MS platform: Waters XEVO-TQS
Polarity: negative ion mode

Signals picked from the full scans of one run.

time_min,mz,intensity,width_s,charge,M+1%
12.03,241.418,1.1e6,18,-,-
12.03,292.953,1.0e6,42,-,-
12.12,325.345,1.2e6,18,-,-
12.12,217.731,1.2e6,16,-,-
12.12,136.680,9.4e5,21,-,-
12.17,174.773,1.6e6,105,-,-
12.17,201.022,1.6e6,87,-,-
12.17,174.709,1.4e6,34,-,-
12.17,136.104,1.3e6,18,-,-
12.17,324.961,1.2e6,16,-,-
12.17,265.361,1.1e6,47,-,-
12.17,576.084,1.1e6,26,-,-
12.21,136.872,1.6e6,55,-,-
12.21,253.005,1.4e6,24,-,-
12.21,151.661,1.3e6,53,-,-
12.21,632.284,1.1e6,45,-,-
12.21,93.336,1.1e6,24,-,-
12.21,117.025,9.4e5,16,-,-
12.25,157.039,1.5e6,18,-,-
12.25,274.964,1.5e6,40,-,-
12.25,217.667,1.3e6,24,-,-
12.30,88.854,1.5e6,95,-,-
12.30,298.714,1.2e6,26,-,-
12.34,137.064,1.5e6,103,-,-
12.34,479.619,1.5e6,55,-,-
12.34,168.627,1.5e6,26,-,-
12.34,198.973,1.4e6,21,-,-
12.34,451.774,1.2e6,24,-,-
12.38,227.014,1.3e6,21,-,-
12.38,298.842,9.2e5,24,-,-
12.43,92.759,1.6e6,58,-,-
12.43,325.089,1.2e6,13,-,-
12.47,256.783,1.5e6,47,-,-
12.47,156.911,1.2e6,29,-,-
12.47,116.769,1.2e6,16,-,-
12.47,59.850,1.2e6,26,-,-
12.47,152.301,1.1e6,29,-,-
12.47,269.330,7.8e5,24,-,-
12.52,172.724,1.6e6,50,-,-
12.52,146.795,1.4e6,53,-,-
12.52,217.859,1.4e6,29,-,-
12.52,137.192,1.3e6,16,-,-
12.52,158.896,1.2e6,16,-,-
12.52,147.179,9.4e5,16,-,-
12.52,171.124,7.9e5,21,-,-
12.56,265.297,1.5e6,42,-,-
12.56,200.765,1.5e6,50,-,-
12.56,299.034,1.5e6,47,-,-
12.56,94.936,1.4e6,21,-,-
12.56,180.535,1.1e6,21,-,-
12.60,499.271,1.6e6,21,-,-
12.60,151.597,1.6e6,142,-,-
12.60,256.655,1.4e6,26,-,-
12.60,169.203,1.4e6,26,-,-
12.60,293.081,1.2e6,18,-,-
12.60,136.616,1.2e6,45,-,-
12.60,266.513,1.1e6,58,-,-
12.60,264.657,1.1e6,32,-,-
12.65,137.960,1.5e6,29,-,-
12.65,498.247,1.2e6,29,-,-
12.65,157.039,1.2e6,97,-,-
12.65,324.961,9.8e5,16,-,-
12.65,280.853,7.3e5,34,-,-
12.69,89.174,1.5e6,61,-,-
12.69,367.083,1.4e6,34,-,-
12.69,174.965,1.3e6,11,-,-
12.69,88.982,1.3e6,24,-,-
12.69,311.005,1.0e6,29,-,-
12.74,267.218,1.5e6,21,-,-
12.78,268.818,1.4e6,82,-,-
12.78,265.425,1.1e6,16,-,-
12.78,253.069,9.8e5,24,-,-
12.82,136.744,1.6e6,150,-,-
12.82,275.156,1.4e6,40,-,-
12.82,159.088,1.3e6,26,-,-
12.82,135.847,1.3e6,53,-,-
12.82,119.137,1.3e6,16,-,-
12.82,116.833,1.1e6,63,-,-
12.87,451.646,1.6e6,26,-,-
12.87,499.143,1.4e6,42,-,-
12.87,366.955,1.3e6,21,-,-
12.87,146.731,1.1e6,24,-,-
12.91,146.603,1.3e6,34,-,-
12.91,117.153,1.3e6,18,-,-
12.91,171.060,1.3e6,26,-,-
12.91,89.110,1.2e6,37,-,-
12.91,156.975,1.1e6,45,-,-
12.91,256.526,1.1e6,26,-,-
12.91,157.167,1.1e6,42,-,-
13.00,477.635,1.6e6,63,-,-
13.00,116.704,1.5e6,97,-,-
13.00,89.238,1.4e6,32,-,-
13.00,137.128,1.4e6,21,-,-
13.00,118.945,1.2e6,34,-,-
13.04,298.970,1.5e6,32,-,-
13.04,284.310,1.4e6,63,-,-
13.04,216.322,1.2e6,18,-,-
13.09,632.476,1.6e6,13,-,-
13.09,137.192,1.3e6,26,-,-
13.09,632.348,9.4e5,21,-,-
13.13,173.172,1.5e6,45,-,-
13.13,170.676,1.4e6,37,-,-
13.13,152.301,1.4e6,32,-,-
13.13,297.050,1.4e6,24,-,-
13.13,311.262,8.2e5,18,-,-
13.18,135.783,1.5e6,50,-,-
13.18,339.365,1.0e6,16,-,-
13.18,576.404,9.7e5,21,-,-
13.18,152.365,8.8e5,24,-,-
13.22,422.392,1.4e6,29,-,-
13.22,116.576,1.4e6,18,-,-
13.22,158.960,1.3e6,37,-,-
13.22,146.859,1.1e6,13,-,-
13.26,274.580,1.5e6,21,-,-
13.26,266.641,1.5e6,40,-,-
13.26,168.755,1.4e6,24,-,-
13.26,146.731,1.2e6,26,-,-
13.26,118.881,1.2e6,37,-,-
13.26,115.232,1.1e6,24,-,-
13.31,170.740,1.3e6,53,-,-
13.31,169.139,1.3e6,13,-,-
13.35,254.542,1.1e6,29,-,-
13.39,137.064,1.5e6,45,-,-
13.39,171.636,1.2e6,66,-,-
13.39,172.404,1.2e6,24,-,-
13.39,158.832,1.2e6,40,-,-
13.39,135.527,1.2e6,11,-,-
13.39,274.708,1.1e6,34,-,-
13.44,117.025,1.6e6,40,-,-
13.44,169.203,1.4e6,40,-,-
13.44,264.593,1.4e6,34,-,-
13.44,138.024,1.4e6,29,-,-
13.44,171.124,1.3e6,42,-,-
13.44,451.838,1.2e6,24,-,-
13.44,164.850,1.1e6,24,-,-
13.48,168.499,1.5e6,61,-,-
13.48,136.104,1.2e6,26,-,-
13.48,218.179,9.5e5,26,-,-
13.48,60.171,9.1e5,29,-,-
13.53,135.911,1.3e6,76,-,-
13.53,241.162,1.3e6,21,-,-
13.53,221.188,1.1e6,24,-,-
13.57,156.783,1.3e6,16,-,-
13.57,156.847,1.2e6,45,-,-
13.57,114.528,1.2e6,32,-,-
13.57,306.652,1.2e6,24,-,-
13.57,174.901,1.1e6,21,-,-
13.57,171.508,9.9e5,16,-,-
13.61,114.592,1.2e6,18,-,-
13.66,298.778,1.5e6,13,-,-
13.66,137.960,1.4e6,21,-,-
13.66,632.156,1.4e6,26,-,-
13.66,576.020,1.4e6,21,-,-
13.66,576.148,1.2e6,37,-,-
13.66,150.381,1.2e6,37,-,-
13.66,174.581,1.2e6,26,-,-
13.70,217.987,1.6e6,21,-,-
13.70,170.548,1.5e6,50,-,-
13.70,172.148,1.4e6,26,-,-
13.70,174.965,1.4e6,26,-,-
13.70,576.404,1.4e6,13,-,-
13.70,118.753,1.1e6,40,-,-
13.75,268.690,1.2e6,21,-,-
13.75,632.348,1.0e6,18,-,-
13.79,146.603,1.4e6,32,-,-
13.79,421.944,1.4e6,18,-,-
13.79,94.936,1.4e6,29,-,-
13.79,217.859,1.3e6,32,-,-
13.79,227.078,1.2e6,29,-,-
13.83,114.784,1.5e6,71,-,-
13.83,146.667,1.3e6,42,-,-
13.83,499.207,1.2e6,26,-,-
13.83,276.948,1.0e6,29,-,-
13.88,169.203,1.5e6,21,-,-
13.88,254.542,1.4e6,55,-,-
13.88,241.034,1.2e6,18,-,-
13.88,88.598,1.2e6,61,-,-
13.88,422.136,1.2e6,37,-,-
13.88,62.347,1.2e6,16,-,-
13.88,632.220,1.0e6,42,-,-
13.88,170.484,8.9e5,45,-,-
13.92,284.438,1.4e6,53,-,-
13.92,137.192,1.4e6,53,-,-
13.92,135.655,1.3e6,26,-,-
13.92,116.961,1.1e6,24,-,-
13.92,138.088,9.5e5,21,-,-
13.92,158.960,8.9e5,16,-,-
13.97,451.646,1.5e6,29,-,-
13.97,146.731,1.3e6,16,-,-
13.97,116.640,1.0e6,26,-,-
13.97,120.866,8.8e5,29,-,-
14.01,170.740,1.6e6,24,-,-
14.01,92.567,1.5e6,37,-,-
14.01,264.849,1.3e6,24,-,-
14.01,156.655,9.3e5,24,-,-
14.05,89.238,1.4e6,26,-,-
14.05,174.581,1.3e6,21,-,-
14.05,137.960,1.1e6,18,-,-
14.05,136.232,1.1e6,18,-,-
14.10,136.808,1.4e6,32,-,-
14.10,135.975,1.2e6,24,-,-
14.10,151.533,1.2e6,16,-,-
14.10,269.074,1.1e6,24,-,-
14.14,275.220,1.5e6,24,-,-
14.14,256.526,1.5e6,26,-,-
14.14,165.234,1.0e6,29,-,-
14.19,135.847,1.5e6,97,-,-
14.19,137.064,1.4e6,50,-,-
14.23,171.508,1.6e6,34,-,-
14.23,451.774,1.5e6,21,-,-
14.23,172.148,1.2e6,29,-,-
14.23,293.209,1.0e6,18,-,-
14.27,187.001,1.6e6,29,-,-
14.27,265.041,1.5e6,37,-,-
14.32,241.354,1.5e6,18,-,-
14.32,138.088,1.3e6,26,-,-
14.36,256.462,1.5e6,47,-,-
14.36,172.212,9.4e5,18,-,-
14.36,266.513,9.1e5,21,-,-
14.40,172.532,1.5e6,26,-,-
14.40,256.590,1.5e6,24,-,-
14.40,477.635,1.3e6,26,-,-
14.40,171.380,1.2e6,32,-,-
14.45,241.098,1.2e6,29,-,-
14.45,226.950,1.2e6,29,-,-
14.45,125.924,1.0e6,26,-,-
14.45,95.064,9.8e5,18,-,-
14.49,156.719,1.6e6,26,-,-
14.49,137.256,1.6e6,37,-,-
14.49,269.330,1.4e6,16,-,-
14.49,170.419,1.2e6,34,-,-
14.49,175.093,1.1e6,42,-,-
14.49,93.336,1.1e6,37,-,-
14.54,114.528,1.2e6,18,-,-
14.58,135.911,1.1e6,26,-,-
14.58,158.832,1.1e6,18,-,-
14.62,422.392,1.1e6,11,-,-
14.62,174.901,1.0e6,24,-,-
14.67,156.591,9.1e5,21,-,-
14.76,499.207,1.2e6,18,-,-
